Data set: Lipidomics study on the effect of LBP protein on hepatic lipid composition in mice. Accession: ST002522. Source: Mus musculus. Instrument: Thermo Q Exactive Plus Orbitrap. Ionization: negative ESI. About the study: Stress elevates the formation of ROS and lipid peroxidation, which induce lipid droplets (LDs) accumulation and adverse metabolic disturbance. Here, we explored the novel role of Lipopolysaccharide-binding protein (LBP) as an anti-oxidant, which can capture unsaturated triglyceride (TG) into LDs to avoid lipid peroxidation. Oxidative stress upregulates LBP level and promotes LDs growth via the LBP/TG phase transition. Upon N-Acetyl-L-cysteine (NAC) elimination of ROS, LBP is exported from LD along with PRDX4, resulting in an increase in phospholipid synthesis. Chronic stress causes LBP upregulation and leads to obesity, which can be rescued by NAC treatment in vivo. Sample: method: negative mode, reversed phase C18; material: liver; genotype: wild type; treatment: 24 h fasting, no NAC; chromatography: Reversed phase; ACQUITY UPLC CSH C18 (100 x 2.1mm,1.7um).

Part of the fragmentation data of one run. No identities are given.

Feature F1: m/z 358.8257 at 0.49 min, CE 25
strong (>30%): 199.8507
medium (5-30%): 104.7671 125.3512 126.2242 229.6326 301.2168

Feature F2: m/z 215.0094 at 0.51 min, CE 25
strong (>30%): 215.0092
weak (<5%): 214.9603 215.0479 215.0578 215.1275

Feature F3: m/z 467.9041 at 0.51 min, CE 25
strong (>30%): 117.3492 209.8530 291.7643 310.4275 330.4852
medium (5-30%): 216.1493

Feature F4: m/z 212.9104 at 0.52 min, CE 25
strong (>30%): 118.9231 212.9103
medium (5-30%): 169.1224
weak (<5%): 99.9244 169.0872

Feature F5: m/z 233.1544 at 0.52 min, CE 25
strong (>30%): 233.1545
medium (5-30%): 159.0660
weak (<5%): 113.0227 132.8988 136.0880 176.9412 188.9415 197.8571

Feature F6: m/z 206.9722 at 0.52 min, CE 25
strong (>30%): 162.9822 206.9717
medium (5-30%): 99.9249 118.9920 121.0288 163.1121
weak (<5%): 135.0444 163.0396

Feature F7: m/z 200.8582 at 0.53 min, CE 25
strong (>30%): 200.8577
medium (5-30%): 99.9247

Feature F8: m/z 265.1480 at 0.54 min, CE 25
strong (>30%): 265.1472
medium (5-30%): 96.9586

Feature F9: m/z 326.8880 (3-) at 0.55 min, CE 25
strong (>30%): 115.9196 144.9223 158.9750 222.8405
medium (5-30%): 87.5147 125.8099 129.3233 145.6411 146.9370 182.5250 189.9902 190.9286 200.8553 283.2422 663.6381 735.4626

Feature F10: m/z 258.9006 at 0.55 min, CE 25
strong (>30%): 200.8583
medium (5-30%): 99.9247

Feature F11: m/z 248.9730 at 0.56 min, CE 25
strong (>30%): 248.9729
weak (<5%): 248.9108 249.1500

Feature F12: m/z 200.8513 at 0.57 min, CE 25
strong (>30%): 99.9247

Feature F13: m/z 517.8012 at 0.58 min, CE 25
strong (>30%): 76.9833 91.0949 135.0811 301.2284 307.3841 311.0028 446.4551 463.1557 496.8873 511.4828

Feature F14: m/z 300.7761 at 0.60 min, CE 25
strong (>30%): 199.8505 300.7770
medium (5-30%): 200.8507

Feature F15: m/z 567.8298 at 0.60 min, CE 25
strong (>30%): 229.1778 387.7019 407.2380 426.3632

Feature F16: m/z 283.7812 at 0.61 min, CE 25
strong (>30%): 283.7813
medium (5-30%): 199.8508
weak (<5%): 212.8385 229.8195

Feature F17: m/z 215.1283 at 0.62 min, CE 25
strong (>30%): 215.0094
weak (<5%): 214.9597 215.0483 215.0573 215.1275

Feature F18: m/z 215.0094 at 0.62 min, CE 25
strong (>30%): 215.0093
weak (<5%): 214.9605 214.9702 215.0482 215.0583 215.1278

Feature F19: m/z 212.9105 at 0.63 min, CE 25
strong (>30%): 118.9232 212.9103
medium (5-30%): 169.1228
weak (<5%): 151.0765 151.1117 169.0858

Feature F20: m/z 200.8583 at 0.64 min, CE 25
strong (>30%): 200.8577
medium (5-30%): 99.9247

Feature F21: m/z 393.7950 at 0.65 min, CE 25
strong (>30%): 143.0174 199.8505 227.8054 230.9213 240.0367 301.2191 302.7918 363.2364 363.2871

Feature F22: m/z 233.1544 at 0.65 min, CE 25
strong (>30%): 233.1544
medium (5-30%): 159.0654 188.9420
weak (<5%): 84.8762 97.0644 115.9196 156.8003 187.9333 197.8565

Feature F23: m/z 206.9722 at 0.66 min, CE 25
strong (>30%): 162.9820 206.9719
medium (5-30%): 99.9245 118.9919 121.0283 127.8977 163.0760 163.1109 203.1001
weak (<5%): 163.0378

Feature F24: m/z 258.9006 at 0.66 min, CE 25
strong (>30%): 200.8582
medium (5-30%): 99.9247

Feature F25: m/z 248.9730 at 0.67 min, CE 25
strong (>30%): 248.9728
weak (<5%): 248.9111 249.0356 249.1496

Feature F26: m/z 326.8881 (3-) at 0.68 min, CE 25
strong (>30%): 115.9197 144.9226 158.9747 200.8566 222.8403
medium (5-30%): 87.6567 100.9328 110.9449 190.9276 199.8502 283.2419

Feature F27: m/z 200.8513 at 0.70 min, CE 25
strong (>30%): 99.9247

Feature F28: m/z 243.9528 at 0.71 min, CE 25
strong (>30%): 115.9197 158.9746 200.8506
medium (5-30%): 99.9248 100.9322 116.9276 185.8633 199.8506 201.8652 203.8742 215.8447 217.9003
weak (<5%): 102.0280 132.9234

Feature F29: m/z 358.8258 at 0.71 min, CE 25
strong (>30%): 199.8506
weak (<5%): 115.9194 237.0331 300.7828 301.2163

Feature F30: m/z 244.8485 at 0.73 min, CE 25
strong (>30%): 99.9247 200.8584 201.8494
medium (5-30%): 116.9198 159.9752 216.8464
weak (<5%): 115.9198 199.8497 218.9003

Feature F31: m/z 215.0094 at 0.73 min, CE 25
strong (>30%): 215.0093
weak (<5%): 214.9608 215.0584 215.1280

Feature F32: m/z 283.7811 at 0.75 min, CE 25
strong (>30%): 283.7813
medium (5-30%): 199.8502
weak (<5%): 178.8162

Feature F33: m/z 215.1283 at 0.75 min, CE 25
strong (>30%): 215.0093
weak (<5%): 214.9596 215.0481 215.0571 215.1274

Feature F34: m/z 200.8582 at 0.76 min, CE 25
strong (>30%): 200.8577
medium (5-30%): 99.9247

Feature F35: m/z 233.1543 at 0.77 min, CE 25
strong (>30%): 233.1544
medium (5-30%): 159.0652
weak (<5%): 116.9197 154.1474 188.9422 197.8558 231.2664

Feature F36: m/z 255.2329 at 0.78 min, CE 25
strong (>30%): 255.2323
weak (<5%): 113.9861

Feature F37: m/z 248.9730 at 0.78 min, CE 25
strong (>30%): 248.9729
weak (<5%): 249.0358 249.1491

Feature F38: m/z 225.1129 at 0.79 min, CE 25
strong (>30%): 99.9250 225.1129
medium (5-30%): 181.0865 181.1226

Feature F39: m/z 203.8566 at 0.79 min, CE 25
strong (>30%): 203.8578
medium (5-30%): 100.9250 183.9601

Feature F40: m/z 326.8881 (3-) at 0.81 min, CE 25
strong (>30%): 115.9198 144.9228 158.9745 200.8575 222.8408
medium (5-30%): 75.0075 78.6758 100.9323 164.3978 229.9117 283.2439 332.2869 471.4254

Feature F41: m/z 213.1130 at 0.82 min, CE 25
strong (>30%): 118.9231
medium (5-30%): 99.9244 115.9194 169.0860 169.1227 213.1127
weak (<5%): 112.9845 149.1517 151.1118 195.1021

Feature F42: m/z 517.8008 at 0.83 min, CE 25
strong (>30%): 199.8511 200.8582
medium (5-30%): 299.7779 301.2050 394.8274 433.9269

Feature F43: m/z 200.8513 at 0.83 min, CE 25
strong (>30%): 99.9247

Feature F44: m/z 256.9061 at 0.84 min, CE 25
strong (>30%): 198.8637
medium (5-30%): 97.9303 99.9247 213.8186
weak (<5%): 116.9280 198.8325 210.9494 228.9597 229.1860

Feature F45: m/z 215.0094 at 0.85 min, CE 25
strong (>30%): 215.0093
weak (<5%): 214.9608 214.9705 215.0484 215.0584 215.1276

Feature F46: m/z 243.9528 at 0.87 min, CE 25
strong (>30%): 115.9197 158.9748 200.8505
medium (5-30%): 99.9249 100.0764 100.9324 110.9346 113.8429 116.9279 185.8632 199.8510 201.8648 203.8743 215.8452 217.8999

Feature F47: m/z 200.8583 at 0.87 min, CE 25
strong (>30%): 200.8580
medium (5-30%): 99.9247

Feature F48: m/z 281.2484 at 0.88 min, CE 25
strong (>30%): 281.2479
weak (<5%): 103.1295 168.0424

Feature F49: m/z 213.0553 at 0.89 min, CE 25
strong (>30%): 118.9232
medium (5-30%): 169.1225 213.0551
weak (<5%): 99.9241 119.9234 151.1120 156.9551 169.0862 177.9016 195.1021

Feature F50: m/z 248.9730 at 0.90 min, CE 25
strong (>30%): 248.9729
weak (<5%): 249.0352 249.1492

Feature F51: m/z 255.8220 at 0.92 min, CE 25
strong (>30%): 219.8450
medium (5-30%): 124.0064 255.8220
weak (<5%): 166.0171 217.8490

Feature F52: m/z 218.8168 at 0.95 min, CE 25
strong (>30%): 151.0252 160.8413
medium (5-30%): 218.8171
weak (<5%): 83.0489 145.0495

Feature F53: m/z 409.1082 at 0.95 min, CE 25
strong (>30%): 370.9264 409.1088
medium (5-30%): 111.0189 120.9003 124.0062 130.0869 257.8970 258.8987 301.9307 372.9266
weak (<5%): 196.8858 200.8946 239.0863 259.8945 270.1878 284.0718

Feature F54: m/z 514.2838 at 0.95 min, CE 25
strong (>30%): 514.2837
weak (<5%): 128.5672

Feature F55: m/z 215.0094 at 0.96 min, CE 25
strong (>30%): 215.0093
weak (<5%): 214.9601 215.0489 215.1276

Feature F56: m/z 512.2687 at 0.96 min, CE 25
strong (>30%): 512.2683
weak (<5%): 128.0634

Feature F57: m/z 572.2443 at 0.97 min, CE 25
strong (>30%): 514.2840 572.2407
medium (5-30%): 112.9842 124.0062 226.9130 267.0716 301.2276 512.2659
weak (<5%): 110.9459 398.2330 498.2857

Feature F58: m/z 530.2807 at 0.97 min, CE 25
strong (>30%): 530.2797
medium (5-30%): 124.0066
weak (<5%): 90.8781 122.0204 122.9748

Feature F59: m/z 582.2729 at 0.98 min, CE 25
strong (>30%): 514.2839
medium (5-30%): 582.2724
weak (<5%): 498.2899

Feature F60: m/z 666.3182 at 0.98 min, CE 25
strong (>30%): 514.2839

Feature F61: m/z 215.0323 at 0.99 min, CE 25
strong (>30%): 215.0295
medium (5-30%): 89.0232 179.0556

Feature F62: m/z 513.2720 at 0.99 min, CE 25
strong (>30%): 513.2718
weak (<5%): 128.3141

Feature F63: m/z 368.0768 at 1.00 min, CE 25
strong (>30%): 124.0064
weak (<5%): 79.9562
